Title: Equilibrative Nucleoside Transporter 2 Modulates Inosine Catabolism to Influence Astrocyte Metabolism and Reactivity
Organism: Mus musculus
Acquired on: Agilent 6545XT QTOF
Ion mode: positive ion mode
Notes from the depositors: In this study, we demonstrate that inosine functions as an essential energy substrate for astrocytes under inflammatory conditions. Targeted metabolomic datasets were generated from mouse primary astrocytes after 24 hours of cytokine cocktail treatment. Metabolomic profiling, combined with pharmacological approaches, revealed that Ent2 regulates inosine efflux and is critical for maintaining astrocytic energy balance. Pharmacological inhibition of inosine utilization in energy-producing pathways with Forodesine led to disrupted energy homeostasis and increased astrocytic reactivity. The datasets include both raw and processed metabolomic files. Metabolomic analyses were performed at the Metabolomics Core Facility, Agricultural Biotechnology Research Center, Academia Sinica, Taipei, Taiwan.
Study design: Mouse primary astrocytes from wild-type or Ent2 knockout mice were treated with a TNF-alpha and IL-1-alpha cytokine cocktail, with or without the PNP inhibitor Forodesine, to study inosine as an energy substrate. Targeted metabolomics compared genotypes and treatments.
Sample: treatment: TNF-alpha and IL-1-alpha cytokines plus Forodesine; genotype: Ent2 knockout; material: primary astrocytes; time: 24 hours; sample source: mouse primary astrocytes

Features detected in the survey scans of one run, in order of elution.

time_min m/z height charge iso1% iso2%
3.90 668.891 7.9e2 - - -
3.90 318.918 7.3e2 - - -
3.90 602.862 6.6e2 - - -
3.90 766.868 5.8e2 - - -
3.90 684.866 5.5e2 - - -
3.90 692.851 5.1e2 - - -
3.90 430.928 4.4e2 - - -
3.90 528.904 4.2e2 - - -
3.90 700.838 3.8e2 - - -
3.90 512.930 3.0e2 - - -
3.91 78.956 1.4e3 - - -
3.91 586.889 1.2e3 - - -
3.91 496.899 1.1e3 - - -
3.91 146.926 1.1e3 - - -
3.91 504.886 8.7e2 - - -
3.91 414.896 7.3e2 - - -
3.91 512.874 7.0e2 - - -
3.91 594.876 6.5e2 - - -
3.91 708.827 4.9e2 - - -
3.91 406.909 4.8e2 - - -
3.91 258.935 3.6e2 - - -
3.92 234.917 1.3e3 - - -
3.92 528.846 6.3e2 - - -
3.92 430.870 6.1e2 - - -
3.92 610.850 5.7e2 - - -
3.92 266.922 5.6e2 - - -
3.92 446.902 5.1e2 - - -
3.92 626.823 4.7e2 - - -
3.92 544.878 4.5e2 - - -
3.92 462.875 4.5e2 - - -
3.92 342.879 3.8e2 - - -
3.92 790.828 3.7e2 - - -
3.92 364.898 3.7e2 - - -
3.93 282.895 6.2e2 - - -
3.93 520.860 5.0e2 - - -
3.93 544.820 4.7e2 - - -
3.93 422.884 3.5e2 - - -
3.93 388.860 3.4e2 - - -
3.93 618.837 3.1e2 - - -
3.93 642.797 2.7e2 - - -
3.94 340.881 1.4e3 - - -
3.94 348.868 1.2e3 - - -
3.94 446.845 6.0e2 - - -
3.94 422.105 5.1e2 - - -
3.94 486.836 3.5e2 - - -
3.94 478.849 2.9e2 - - -
3.94 250.891 4.7e2 - - -
3.94 404.834 3.6e2 - - -
3.94 356.854 3.6e2 - - -
3.94 375.098 3.5e2 - - -
3.94 298.870 3.2e2 - - -
3.94 372.830 2.9e2 - - -
3.95 364.842 1.0e3 - - -
3.95 266.865 7.4e2 - - -
3.95 96.928 6.4e2 - - -
3.95 224.986 5.8e2 - - -
3.95 306.857 5.1e2 - - -
3.95 274.909 2.7e2 - - -
3.96 380.816 6.4e2 - - -
3.96 462.818 4.6e2 - - -
3.97 228.996 3.9e2 - - -
3.98 322.831 7.9e2 - - -
3.99 388.803 4.5e2 - - -
3.99 282.839 8.5e2 - - -
3.99 350.933 3.3e2 - - -
3.99 366.907 3.2e2 - - -
4.01 244.969 6.7e2 - - -
4.02 130.050 1.5e3 - - -
4.03 153.138 3.6e2 - - -
4.03 444.768 3.3e2 - - -
4.04 255.218 7.8e2 - - -
4.04 186.197 2.9e2 - - -
4.04 300.811 2.8e2 - - -
4.04 420.750 6.8e2 - - -
4.04 404.776 6.7e2 - - -
4.04 460.743 3.3e2 - - -
4.04 542.688 2.7e2 - - -
4.04 97.076 2.5e2 - - -
4.05 55.054 3.5e2 - - -
4.06 86.060 4.2e2 - - -
4.06 155.117 3.3e2 - - -
4.08 338.805 8.9e2 - - -
4.09 236.930 4.1e2 - - -
4.09 232.920 3.2e2 - - -
4.10 198.974 3.5e2 - - -
4.11 101.060 6.7e2 - - -
4.12 207.206 4.5e2 - - -
4.12 575.149 4.1e2 - - -
4.12 352.859 3.2e2 - - -
4.13 252.904 7.3e2 - - -
4.13 561.153 5.4e2 - - -
4.13 258.974 3.6e2 - - -
4.14 199.036 1.1e3 - - -
4.14 283.110 8.5e2 - - -
4.14 268.878 3.7e2 - - -
4.14 657.141 3.1e2 - - -
4.14 439.985 3.0e2 - - -
4.14 523.197 1.0e3 - - -
4.14 404.130 9.6e2 - - -
4.14 361.087 6.8e2 - - -
